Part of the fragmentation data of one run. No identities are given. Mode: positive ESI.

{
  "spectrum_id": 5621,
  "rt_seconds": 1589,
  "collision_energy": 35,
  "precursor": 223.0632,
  "mass": [209.0087,207.0693],
  "height": [7.2,100.0]
}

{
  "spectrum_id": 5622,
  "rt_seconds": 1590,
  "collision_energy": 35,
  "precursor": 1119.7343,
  "mass": [1083.3982,1021.4777,988.2321,933.3536,634.3651,617.4197],
  "height": [26.3,100.0,42.1,26.7,13.6,67.8]
}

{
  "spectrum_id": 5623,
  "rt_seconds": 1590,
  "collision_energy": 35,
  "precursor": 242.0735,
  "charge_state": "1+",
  "mass": [234.9513,221.1340,218.9762,216.1706,214.1517,206.0583,204.0904,201.0991,199.9042,199.1540,197.8231,186.0396,185.0897,177.0698,172.9813,172.1616,171.0392,168.0806,163.1829,145.1439,123.0957,93.0526],
  "height": [28.3,13.0,83.1,12.3,77.9,25.4,100.0,23.7,19.1,56.1,49.7,39.9,42.3,40.0,23.2,41.7,43.2,18.4,11.0,21.7,11.0,10.2]
}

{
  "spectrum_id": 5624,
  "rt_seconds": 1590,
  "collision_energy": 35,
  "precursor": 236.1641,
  "mass": [221.0363,166.1110,150.9791,86.1059],
  "height": [3.2,100.0,9.0,68.2]
}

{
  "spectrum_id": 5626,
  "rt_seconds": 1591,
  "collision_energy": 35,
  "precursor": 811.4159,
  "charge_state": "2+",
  "mass": [1222.5715,1221.5796,1166.5417,1165.5217,1164.5742,1066.5575,1065.5535,994.3631,801.7376,794.4877,793.5943,789.0440,788.0744,738.0347,736.9846,736.3288,728.1414,727.4047,722.6211,680.9542,680.0633,666.0806],
  "height": [8.5,11.0,5.9,16.3,29.1,6.7,13.4,5.9,7.8,4.6,8.9,10.5,26.8,6.0,100.0,97.5,7.1,3.9,19.1,17.0,71.4,21.3]
}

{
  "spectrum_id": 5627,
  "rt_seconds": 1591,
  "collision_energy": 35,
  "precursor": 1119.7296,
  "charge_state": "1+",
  "mass": [1101.3469,1092.3875,1037.0515,977.6481,973.7268,910.6453,762.1965,531.5975],
  "height": [42.7,100.0,34.2,86.7,86.8,48.7,86.8,82.3]
}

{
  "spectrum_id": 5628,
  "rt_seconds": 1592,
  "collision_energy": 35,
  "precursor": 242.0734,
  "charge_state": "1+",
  "mass": [234.7781,234.1049,232.8636,232.0524,230.1375,226.8134,225.2260,224.0535,223.2382,220.0137,206.9081,204.0107,201.0604,195.2409,187.9681,185.1041,183.9137,169.9856,167.0628,158.1634,156.8952,135.1409],
  "height": [49.1,15.6,24.0,16.3,34.5,19.1,34.4,54.8,37.9,39.9,17.3,31.7,100.0,23.8,19.1,27.0,18.8,17.5,26.1,15.9,75.0,31.4]
}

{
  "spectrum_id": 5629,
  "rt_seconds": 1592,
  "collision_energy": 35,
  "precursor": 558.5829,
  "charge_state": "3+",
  "mass": [707.0312,583.4644,547.4954,546.7545,543.9466,537.8652,509.4247,503.5029,497.9075,496.9365,471.6859,465.7753,462.3625,456.7824,456.1319],
  "height": [4.3,3.5,6.3,21.1,4.9,4.4,8.8,17.1,4.6,3.9,100.0,12.8,84.1,3.6,7.4]
}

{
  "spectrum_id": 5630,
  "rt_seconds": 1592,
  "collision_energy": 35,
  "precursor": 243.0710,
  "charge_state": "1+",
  "mass": [234.1376,226.2516,225.0855,216.1325,214.8215,212.1463,207.1352,201.9445,200.9072,197.0440,187.2155,185.2146,168.9113,165.0345,155.0618,149.0688,147.1046,125.1470,101.9384,95.0798,88.1077,81.0056],
  "height": [40.5,7.7,100.0,9.4,37.9,32.6,7.0,29.7,7.5,22.7,21.9,4.3,14.3,7.2,3.3,13.3,4.9,11.4,6.9,9.8,14.4,5.7]
}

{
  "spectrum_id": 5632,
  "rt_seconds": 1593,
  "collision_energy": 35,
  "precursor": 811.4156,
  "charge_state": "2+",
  "mass": [1222.5900,1221.5620,1166.5208,1165.5598,1164.5404,1066.5251,1065.4761,994.4349,801.6785,793.6979,792.8351,789.0377,788.1487,737.1227,736.3568,728.2157,727.4264,722.6343,681.4036,680.5314,679.8964,666.1292],
  "height": [8.2,8.8,5.6,13.4,28.3,7.6,10.8,6.9,8.3,10.8,4.9,7.7,31.6,94.8,100.0,5.2,4.9,19.0,4.7,38.2,46.7,20.8]
}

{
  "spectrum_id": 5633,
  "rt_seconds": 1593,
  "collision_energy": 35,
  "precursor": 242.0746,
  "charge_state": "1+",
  "mass": [226.1794,221.0813,218.8393,214.0942,205.9362,205.2399,204.1222,200.9301,200.1743,199.0094,188.0064,186.0331,184.2018,176.1529,172.0993,168.0171,154.1563,128.0007,109.0552,93.0200,87.9545,83.0491],
  "height": [31.4,37.2,21.8,37.0,100.0,26.4,28.1,84.0,21.9,19.5,17.6,81.1,21.0,26.2,13.2,23.5,14.5,13.3,20.2,13.9,24.4,12.5]
}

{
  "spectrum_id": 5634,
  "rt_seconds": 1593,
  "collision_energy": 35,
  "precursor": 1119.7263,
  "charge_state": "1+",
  "mass": [1101.6367,1067.4829,994.6506,931.2167,720.4636],
  "height": [36.7,100.0,5.7,21.2,66.7]
}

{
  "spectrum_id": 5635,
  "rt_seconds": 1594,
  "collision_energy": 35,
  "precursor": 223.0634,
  "mass": [209.0210,207.0275],
  "height": [7.6,100.0]
}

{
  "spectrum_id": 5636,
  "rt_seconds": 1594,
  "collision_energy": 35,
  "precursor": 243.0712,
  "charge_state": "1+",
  "mass": [238.0567,235.2429,233.9362,233.2362,226.9257,225.1924,224.0479,223.1147,206.9886,206.1028,204.9436,202.1010,201.0615,199.7866,199.0969,197.9590,196.9077,192.9030,177.1219,175.1444,131.1286,102.0572],
  "height": [7.3,33.4,19.9,11.5,4.9,100.0,12.2,7.4,8.1,18.3,9.2,19.6,6.0,9.8,10.9,6.5,7.2,7.0,7.2,5.2,5.1,11.7]
}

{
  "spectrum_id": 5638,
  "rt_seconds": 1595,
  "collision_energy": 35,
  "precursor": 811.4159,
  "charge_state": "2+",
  "mass": [1222.5416,1221.5750,1165.5897,1164.5452,1066.4924,1065.4961,994.4678,802.1132,793.5175,788.6151,787.8841,737.4969,736.5693,727.6262,722.6920,681.0668,680.0953,666.0934],
  "height": [3.9,5.8,10.1,15.5,4.2,6.9,3.4,3.9,7.2,10.8,11.3,17.8,100.0,4.7,12.1,5.9,45.0,14.1]
}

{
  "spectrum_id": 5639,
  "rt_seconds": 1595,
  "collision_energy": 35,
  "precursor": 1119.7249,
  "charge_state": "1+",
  "mass": [1101.9290,857.7444,665.3910],
  "height": [46.2,100.0,59.7]
}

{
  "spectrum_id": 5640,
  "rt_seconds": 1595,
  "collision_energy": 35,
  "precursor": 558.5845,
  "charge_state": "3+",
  "mass": [698.0567,583.3729,547.0054,546.1414,544.0402,537.3587,509.2952,503.5038,498.0182,496.9456,471.6843,465.8648,462.4092,456.8506,456.2126],
  "height": [3.8,4.8,27.1,3.1,3.8,4.1,10.2,18.8,5.8,3.5,100.0,14.0,78.3,5.5,8.1]
}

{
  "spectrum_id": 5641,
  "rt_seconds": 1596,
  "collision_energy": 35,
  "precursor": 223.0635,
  "mass": [208.9600,207.0061],
  "height": [7.9,100.0]
}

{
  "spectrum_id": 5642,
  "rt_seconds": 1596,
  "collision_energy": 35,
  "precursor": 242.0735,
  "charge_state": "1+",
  "mass": [234.1547,232.7827,228.9627,223.9588,223.1280,220.0076,219.0637,214.1472,213.1129,205.9825,205.0072,204.0412,201.1305,200.2195,193.1534,181.1801,157.1277,145.1305,131.9880,128.9332,116.1108,102.1253],
  "height": [42.3,76.4,11.1,36.8,28.1,13.5,25.8,51.6,24.2,12.6,8.2,9.9,100.0,27.4,8.6,11.1,27.6,16.8,13.0,9.2,13.7,16.7]
}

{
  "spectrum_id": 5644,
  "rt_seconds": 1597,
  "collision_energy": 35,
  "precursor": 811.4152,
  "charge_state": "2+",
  "mass": [1222.5767,1221.6180,1165.4973,1164.5376,1066.5029,1065.4580,994.4846,801.9875,794.0428,793.1699,788.5126,787.8798,737.4984,736.5981,727.7120,723.0882,722.3954,681.1147,680.0587,666.4741,665.7626],
  "height": [4.6,6.8,10.8,16.2,4.3,7.4,4.0,5.2,4.6,4.9,12.9,8.4,20.6,100.0,5.1,11.2,8.2,9.5,46.0,6.7,6.4]
}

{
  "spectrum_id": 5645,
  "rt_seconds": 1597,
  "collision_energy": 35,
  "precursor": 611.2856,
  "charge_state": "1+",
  "mass": [593.2830,592.1650,579.2907,578.2891,450.2155,449.2221,448.2177,437.2084,436.2288,399.3044,398.2484,397.2766,369.2035,368.2134,367.2602,366.2672,365.2430,237.2362,236.1938,224.0740,196.2216,195.0794],
  "height": [6.0,3.2,7.9,30.7,17.7,100.0,42.1,12.5,6.7,16.2,92.6,43.1,7.5,5.6,4.5,10.1,4.5,3.7,6.5,3.2,5.5,13.7]
}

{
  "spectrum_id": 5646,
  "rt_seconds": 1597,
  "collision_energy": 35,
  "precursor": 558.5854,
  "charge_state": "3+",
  "mass": [706.9276,698.1010,583.4395,547.3613,546.6287,543.9366,537.7691,509.2927,503.4120,498.0095,496.9226,471.8317,471.0526,465.6198,462.7717,462.1462,456.4069],
  "height": [5.9,3.3,4.0,8.2,21.7,6.1,3.1,8.1,19.1,6.4,3.4,100.0,10.3,11.9,36.1,52.1,12.0]
}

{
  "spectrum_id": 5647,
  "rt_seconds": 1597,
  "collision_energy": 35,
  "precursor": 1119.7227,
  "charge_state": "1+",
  "mass": [1082.0305,1043.6543,987.8826,981.6523,970.7190,874.2183,820.0624],
  "height": [100.0,12.7,53.2,45.5,53.1,64.0,30.1]
}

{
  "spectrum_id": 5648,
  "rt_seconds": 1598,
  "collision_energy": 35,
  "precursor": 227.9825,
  "mass": [212.1370,211.1683,210.0493,209.2570,207.0620,200.0133,186.8967,166.0177],
  "height": [16.8,10.7,10.1,3.4,4.7,3.4,100.0,3.3]
}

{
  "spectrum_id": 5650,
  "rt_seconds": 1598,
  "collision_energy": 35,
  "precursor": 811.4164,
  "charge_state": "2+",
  "mass": [1222.5875,1221.5387,1166.5845,1165.5376,1164.5442,1066.5017,1065.5164,994.5972,801.7456,793.9177,793.1531,789.0903,788.1091,737.5087,736.6082,727.6956,723.5099,722.6439,681.0320,680.0779,666.5767,665.7811],
  "height": [4.6,6.1,4.1,10.5,19.7,3.2,7.2,3.4,6.8,5.4,7.2,6.6,20.1,23.4,100.0,7.1,3.5,13.1,13.1,50.9,6.8,6.7]
}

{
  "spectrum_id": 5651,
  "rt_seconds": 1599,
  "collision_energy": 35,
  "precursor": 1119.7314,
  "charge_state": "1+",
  "mass": [1103.6978,1101.3914,1075.4802,720.6420,620.7231],
  "height": [39.7,94.8,100.0,79.1,30.6]
}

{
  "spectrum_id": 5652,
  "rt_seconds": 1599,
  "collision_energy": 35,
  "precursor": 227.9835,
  "mass": [213.2309,212.1172,211.0406,210.0647,209.1225,207.0256,204.9811,199.9241,199.0865,195.0009,191.1011,189.9560,186.9109,173.1169,168.8670,165.1898,157.9614,135.1757,102.0816,88.0545,76.8961],
  "height": [5.5,40.8,86.8,10.7,30.2,15.5,4.9,5.0,3.9,9.6,6.0,4.1,100.0,3.2,3.5,12.5,5.0,3.4,6.2,12.6,4.2]
}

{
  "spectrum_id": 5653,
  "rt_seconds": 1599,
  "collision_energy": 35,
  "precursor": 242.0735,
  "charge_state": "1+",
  "mass": [233.1009,225.0829,219.0355,214.0750,212.2674,206.0317,204.1231,201.1721,199.1631,198.0589,194.7988,181.9724,177.7938,172.1569,171.1324,162.8810,159.7973,144.1275,137.0689,135.9142,130.0413,126.0317],
  "height": [20.8,8.3,85.2,53.5,16.1,41.6,39.6,100.0,11.8,54.5,5.7,8.7,18.8,7.6,8.1,20.8,5.9,19.4,9.9,4.4,4.9,11.9]
}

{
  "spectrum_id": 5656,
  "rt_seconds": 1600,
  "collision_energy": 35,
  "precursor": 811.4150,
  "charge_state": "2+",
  "mass": [1222.5647,1221.5354,1165.5980,1164.5538,1066.4890,1065.4764,994.4066,801.7692,794.0428,793.1492,788.5836,787.8226,737.4788,736.5831,727.7120,723.0701,722.4094,681.4063,680.4741,679.8264,666.5963,665.8158],
  "height": [4.5,5.9,9.9,15.0,4.3,6.5,4.0,7.6,4.1,7.5,10.6,8.7,21.4,100.0,4.5,7.5,6.4,3.1,31.5,27.9,7.7,6.7]
}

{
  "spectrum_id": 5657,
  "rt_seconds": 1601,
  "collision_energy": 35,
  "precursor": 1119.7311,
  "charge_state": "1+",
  "mass": [1104.7577,1045.8915,983.1613,663.8844,569.3032],
  "height": [25.6,100.0,29.1,14.8,58.0]
}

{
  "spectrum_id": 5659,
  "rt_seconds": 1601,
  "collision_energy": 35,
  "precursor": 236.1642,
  "mass": [221.0924,166.0478,151.1954,87.0918,86.0804],
  "height": [3.6,100.0,7.7,34.8,60.7]
}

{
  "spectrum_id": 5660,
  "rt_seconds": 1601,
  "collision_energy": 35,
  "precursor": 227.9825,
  "mass": [214.0600,212.1334,210.9999,210.0997,209.0923,207.7717,207.0341,191.2337,186.9659,181.1254,121.1179,116.0754,95.0371],
  "height": [3.4,27.1,29.7,16.7,8.3,3.5,15.8,4.3,100.0,3.2,5.8,3.8,3.4]
}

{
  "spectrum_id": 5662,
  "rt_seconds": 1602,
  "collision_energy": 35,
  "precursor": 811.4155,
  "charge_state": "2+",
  "mass": [1222.6658,1221.5934,1165.5487,1164.5220,1066.4443,1065.5007,994.5054,801.6915,794.0598,793.0229,788.4933,787.8389,737.5087,736.6177,728.0460,723.6650,722.7058,681.6210,680.9752,680.1552,666.2103],
  "height": [4.0,5.3,12.2,15.5,6.0,6.5,3.9,6.2,5.7,6.8,18.7,6.1,23.1,100.0,5.2,4.8,11.1,3.1,7.0,53.9,12.4]
}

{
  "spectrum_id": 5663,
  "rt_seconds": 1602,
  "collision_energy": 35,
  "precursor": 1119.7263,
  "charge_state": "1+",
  "mass": [1113.0518,962.9633,899.5265],
  "height": [78.3,100.0,53.9]
}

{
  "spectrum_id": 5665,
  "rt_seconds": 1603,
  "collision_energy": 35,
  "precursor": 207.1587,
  "mass": [193.0110,191.9522,191.0714,186.0839,151.0614,145.1675,133.1252,89.1147],
  "height": [9.9,4.9,58.1,4.1,100.0,33.7,56.7,24.7]
}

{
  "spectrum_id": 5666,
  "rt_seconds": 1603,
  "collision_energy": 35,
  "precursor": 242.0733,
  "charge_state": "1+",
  "mass": [234.2091,233.2377,231.7826,226.9820,224.0970,222.9306,220.9666,215.8200,214.0793,205.1966,203.9882,200.9321,197.9582,185.1136,178.1372,176.9956,168.1607,166.9443,162.9957,151.0632,124.1326,119.0668],
  "height": [37.2,14.5,5.3,7.7,74.8,4.9,26.8,13.2,11.1,11.7,19.8,100.0,7.0,7.2,6.1,7.6,9.3,6.6,8.7,5.0,5.1,9.8]
}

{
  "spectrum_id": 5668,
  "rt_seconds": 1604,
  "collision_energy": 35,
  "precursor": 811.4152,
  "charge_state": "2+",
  "mass": [1222.5649,1221.5923,1166.5709,1165.6218,1164.5391,1066.5591,1065.4911,995.5664,994.4572,801.7195,793.5385,788.6700,787.9651,737.0685,736.3943,727.8532,723.5114,722.6210,681.0167,680.0361,666.4316,665.8036],
  "height": [8.6,11.9,5.8,15.9,24.6,6.6,10.4,4.9,5.5,8.5,18.8,21.9,21.8,92.7,100.0,7.0,8.1,22.1,14.0,71.7,10.8,10.1]
}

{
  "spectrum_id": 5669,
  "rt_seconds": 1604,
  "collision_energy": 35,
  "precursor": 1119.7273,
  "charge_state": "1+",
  "mass": [1110.8307,1014.4684,895.7593,528.2789],
  "height": [100.0,9.4,25.0,14.1]
}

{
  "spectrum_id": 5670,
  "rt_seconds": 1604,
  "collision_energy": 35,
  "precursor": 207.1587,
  "mass": [192.9943,191.9560,190.9946,151.1235,145.1830,133.1147,89.0760],
  "height": [7.7,5.5,43.2,100.0,31.4,56.8,27.1]
}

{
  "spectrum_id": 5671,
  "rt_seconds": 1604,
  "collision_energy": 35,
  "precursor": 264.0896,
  "mass": [249.0007,247.9542,235.7949,223.0565,217.9792,179.9357],
  "height": [100.0,5.2,9.2,4.5,9.1,3.0]
}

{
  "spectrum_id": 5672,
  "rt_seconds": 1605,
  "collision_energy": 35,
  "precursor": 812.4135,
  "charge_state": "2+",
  "mass": [1223.6248,1222.6582,1167.5748,1166.5480,1165.4948,1164.4633,1066.7576,802.6697,794.9639,794.1445,789.5385,788.8554,738.4244,737.5143,736.7495,728.2134,723.6136,722.9389,681.4595,680.6461,667.0010,666.2397],
  "height": [5.5,5.5,4.8,14.6,11.9,4.8,6.2,10.8,5.3,12.5,13.0,14.3,5.3,100.0,43.8,4.6,12.4,6.9,15.5,54.4,11.4,4.1]
}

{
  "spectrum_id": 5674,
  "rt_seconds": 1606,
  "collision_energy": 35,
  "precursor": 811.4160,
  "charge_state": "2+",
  "mass": [1222.6268,1221.6584,1166.6012,1165.4934,1164.5345,1066.5245,1065.4825,994.4648,801.8239,794.0233,793.3405,788.9706,788.0627,737.4850,736.5790,727.7136,723.0540,722.3513,681.0163,680.0925,666.5083,665.7546],
  "height": [3.9,7.2,3.5,11.2,18.9,4.3,6.6,4.2,5.9,6.0,5.1,5.2,13.1,22.9,100.0,4.1,7.6,7.1,10.0,51.6,8.3,6.8]
}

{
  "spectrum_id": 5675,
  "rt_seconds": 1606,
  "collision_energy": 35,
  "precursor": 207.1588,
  "mass": [192.9928,192.0631,190.9995,151.1576,145.1353,133.0698,89.1243],
  "height": [11.1,3.2,40.0,100.0,28.5,44.0,24.7]
}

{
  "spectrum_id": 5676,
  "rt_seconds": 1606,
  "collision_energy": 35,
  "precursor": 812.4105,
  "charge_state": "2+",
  "mass": [1223.6564,1222.4855,1167.5503,1166.6116,1165.6702,1164.5780,1067.4799,1066.5060,802.7487,794.5320,793.8414,789.0565,738.0681,737.2236,728.4576,723.5309,722.7437,681.0527,680.2252,666.6937],
  "height": [4.9,3.6,3.7,12.0,9.2,3.5,4.6,5.0,8.6,5.4,3.4,19.8,26.1,100.0,5.1,12.3,3.8,38.5,17.7,9.9]
}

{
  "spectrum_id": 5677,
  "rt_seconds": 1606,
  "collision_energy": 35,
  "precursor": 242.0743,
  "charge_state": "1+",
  "mass": [234.0935,225.1878,224.1093,218.9751,214.0627,212.1781,210.2194,205.9487,204.0652,201.1659,198.8929,198.0985,195.9842,185.1488,176.8767,173.0519,170.1867,169.0193,168.0684,160.1865,113.0323,85.9403],
  "height": [7.0,5.7,100.0,18.1,66.2,23.1,11.5,42.1,64.4,54.9,5.2,5.1,11.3,10.4,9.0,20.5,6.2,30.8,4.0,20.0,5.4,5.4]
}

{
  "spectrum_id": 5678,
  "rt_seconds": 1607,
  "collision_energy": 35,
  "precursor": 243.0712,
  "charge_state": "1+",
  "mass": [230.8179,225.1518,224.2490,219.7700,215.2163,206.8893,206.0667,203.1409,202.1087,198.8614,198.1466,197.0708,193.2479,187.0933,181.2356,169.1838,153.1507,138.9161,117.0070,115.9038,107.1221,102.1249],
  "height": [3.8,100.0,23.4,20.5,11.1,8.2,6.2,15.6,23.6,4.0,4.6,84.4,8.0,10.9,8.9,15.1,8.6,14.4,4.2,21.4,6.2,14.5]
}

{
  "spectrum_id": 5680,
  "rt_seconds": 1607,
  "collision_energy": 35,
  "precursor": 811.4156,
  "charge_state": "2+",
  "mass": [1222.6741,1221.5994,1166.4874,1165.5496,1164.5618,1066.5284,1065.5154,994.4395,801.7147,793.6042,789.0961,788.1210,737.5319,736.5666,728.4772,727.7567,723.5805,722.6181,681.0334,680.0711,666.5692,665.8277],
  "height": [4.2,7.3,3.5,9.3,16.6,5.6,9.2,3.4,6.5,9.6,4.4,16.9,20.7,100.0,3.1,5.1,3.2,12.3,10.5,48.1,7.7,7.0]
}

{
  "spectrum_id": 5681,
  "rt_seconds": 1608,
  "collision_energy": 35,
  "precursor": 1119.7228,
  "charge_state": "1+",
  "mass": [988.0758,480.5722],
  "height": [27.4,100.0]
}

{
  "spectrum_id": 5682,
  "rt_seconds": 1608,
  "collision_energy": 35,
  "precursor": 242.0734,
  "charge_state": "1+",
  "mass": [233.0614,224.9709,224.1537,221.2496,214.0426,212.1003,206.0011,203.9847,200.9872,181.1045,180.1041,163.1022,149.1487,131.9370,130.1326,114.0766,95.1295],
  "height": [28.5,13.5,59.3,26.3,100.0,5.9,25.1,31.1,87.3,3.7,17.4,6.8,7.8,7.7,8.9,7.0,3.1]
}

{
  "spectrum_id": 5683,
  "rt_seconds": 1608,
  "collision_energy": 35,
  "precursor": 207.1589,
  "mass": [192.9733,192.0248,191.0124,189.1163,151.1072,145.1434,133.0048,101.0279],
  "height": [7.1,5.0,50.4,3.2,100.0,36.0,53.9,4.7]
}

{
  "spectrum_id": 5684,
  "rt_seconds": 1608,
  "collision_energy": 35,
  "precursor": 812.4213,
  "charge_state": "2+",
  "mass": [1223.6519,1222.6321,1167.5403,1166.5684,1165.5469,1164.5806,1067.4779,1066.4861,802.6969,794.5710,793.8570,789.5435,788.8429,738.4684,737.5110,736.7537,723.6054,722.8088,681.5682,680.9218,680.2348,666.7325],
  "height": [6.7,4.1,4.2,14.3,10.4,4.3,5.7,4.4,9.7,7.1,5.6,8.6,16.4,6.6,100.0,31.7,10.9,4.9,10.9,32.1,20.3,11.9]
}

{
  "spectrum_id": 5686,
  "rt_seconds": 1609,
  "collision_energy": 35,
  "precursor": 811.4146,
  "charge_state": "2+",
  "mass": [1222.5684,1221.5530,1166.5697,1165.5647,1164.5167,1066.6260,1065.4891,801.7114,794.1331,793.2032,788.5819,787.8481,737.5686,736.6071,727.7105,723.1380,722.3945,680.5638,679.8663,666.0490],
  "height": [3.3,6.4,3.2,10.4,16.6,3.4,7.8,6.3,5.5,6.6,10.6,10.5,15.9,100.0,4.8,8.7,6.1,25.9,33.7,12.5]
}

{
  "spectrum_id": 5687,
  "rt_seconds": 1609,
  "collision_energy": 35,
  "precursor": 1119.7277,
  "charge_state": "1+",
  "mass": [972.2466,946.7670,887.3376,865.1390,668.2457,663.5660,662.1420,648.2185],
  "height": [13.4,14.7,10.2,100.0,3.6,6.4,10.9,21.3]
}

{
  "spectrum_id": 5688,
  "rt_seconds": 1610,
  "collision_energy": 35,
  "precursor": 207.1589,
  "mass": [193.0755,192.1352,191.0072,151.1094,145.1228,133.0370],
  "height": [11.3,4.4,59.3,100.0,36.9,50.7]
}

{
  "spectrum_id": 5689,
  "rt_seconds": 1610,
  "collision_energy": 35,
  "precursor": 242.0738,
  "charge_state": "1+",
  "mass": [239.9534,230.1573,225.0916,224.2175,223.1526,222.1188,206.0542,204.0682,200.9067,199.2328,197.0990,189.1485,185.1865,182.0337,179.1982,172.0033,158.9667,157.1904,156.0002,140.0707,122.9506,81.1112],
  "height": [11.1,6.5,9.3,55.0,32.5,14.2,10.9,69.7,100.0,6.4,6.8,16.9,21.0,8.7,6.1,25.2,9.7,19.8,7.5,7.4,10.5,9.1]
}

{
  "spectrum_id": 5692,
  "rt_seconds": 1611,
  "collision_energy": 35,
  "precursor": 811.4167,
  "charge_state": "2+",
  "mass": [1222.6254,1221.5674,1166.6093,1165.5513,1164.5293,1066.5105,1065.5450,994.4879,801.8625,793.6002,792.7694,788.6183,787.9193,737.5099,736.5885,728.4214,727.6210,722.6390,681.0639,680.1134,666.5616,665.8459],
  "height": [4.9,8.9,4.7,9.7,16.4,4.7,8.5,4.9,7.6,8.0,3.1,13.3,11.2,21.7,100.0,3.9,4.3,17.5,12.1,53.6,7.2,8.2]
}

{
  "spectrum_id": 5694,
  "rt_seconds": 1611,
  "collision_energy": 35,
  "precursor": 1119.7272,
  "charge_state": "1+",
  "mass": [1092.8684,1038.2166,905.7059],
  "height": [100.0,33.6,33.8]
}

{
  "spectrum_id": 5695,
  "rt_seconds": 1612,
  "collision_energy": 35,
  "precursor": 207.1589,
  "mass": [192.9754,191.9556,190.9804,151.0355,145.1072,133.1474,89.0832],
  "height": [10.4,7.4,64.5,100.0,26.9,48.2,24.0]
}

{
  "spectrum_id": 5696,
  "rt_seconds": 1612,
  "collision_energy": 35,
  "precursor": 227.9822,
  "mass": [213.2101,212.0235,211.0460,209.9780,209.1633,208.0376,207.2012,199.2536,195.1951,191.1787,187.0398,181.1264,169.1235,166.0339,165.1575,135.1727,132.9640,130.1192,121.0393,112.9894,102.1009,88.0603],
  "height": [9.7,70.9,87.1,30.1,30.5,7.8,20.7,5.8,10.4,10.0,100.0,6.1,5.1,5.7,18.7,8.9,6.6,6.9,5.9,6.0,8.9,8.2]
}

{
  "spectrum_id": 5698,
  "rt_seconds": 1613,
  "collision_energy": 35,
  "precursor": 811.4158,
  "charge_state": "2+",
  "mass": [1222.5325,1221.5487,1166.5868,1165.5138,1164.4998,1066.5537,1065.5126,994.3724,801.7662,794.1025,793.2690,788.5562,787.7863,737.4977,736.6107,727.8276,722.6704,681.0162,680.0848,667.0522,666.0412],
  "height": [5.4,6.5,3.3,12.6,18.9,4.2,6.0,3.1,5.6,4.6,6.5,14.4,6.8,18.7,100.0,3.8,11.8,9.7,43.5,4.9,13.0]
}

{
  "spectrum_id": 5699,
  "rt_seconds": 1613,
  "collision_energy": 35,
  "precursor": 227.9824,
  "mass": [214.0349,213.0582,212.0534,211.0150,210.2334,209.0826,207.1204,205.0263,200.0190,197.0284,193.2048,191.2053,186.9422,185.0725,184.0566,165.1640,163.1207,149.1980,135.1292,124.9598,94.9909],
  "height": [3.6,5.7,42.4,100.0,22.8,38.0,20.6,3.1,10.8,3.1,4.6,9.9,95.2,5.6,5.2,12.0,3.3,4.7,4.6,3.4,10.1]
}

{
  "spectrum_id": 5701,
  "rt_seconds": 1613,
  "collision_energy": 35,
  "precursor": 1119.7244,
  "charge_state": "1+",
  "mass": [1101.7236,1044.0068,1029.7727,1000.9825,725.9534],
  "height": [42.8,50.9,22.2,100.0,45.6]
}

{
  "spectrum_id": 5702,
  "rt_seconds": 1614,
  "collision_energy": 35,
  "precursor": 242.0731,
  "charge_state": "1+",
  "mass": [232.9152,228.9324,225.0498,224.1073,223.1457,219.1423,216.0615,215.1362,213.1850,207.9871,206.1869,205.2049,204.1239,186.0159,185.0531,176.1131,170.1618,168.0182,160.1943,157.1027,149.1637,144.1468],
  "height": [29.9,7.8,35.6,100.0,24.3,26.1,9.1,16.7,20.0,15.2,19.3,13.2,25.7,20.8,12.9,9.1,17.9,12.1,18.1,27.5,7.7,17.8]
}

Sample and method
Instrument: LTQ-FT (Thermo Fisher Scientific)
Sample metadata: blank or medium control
Title: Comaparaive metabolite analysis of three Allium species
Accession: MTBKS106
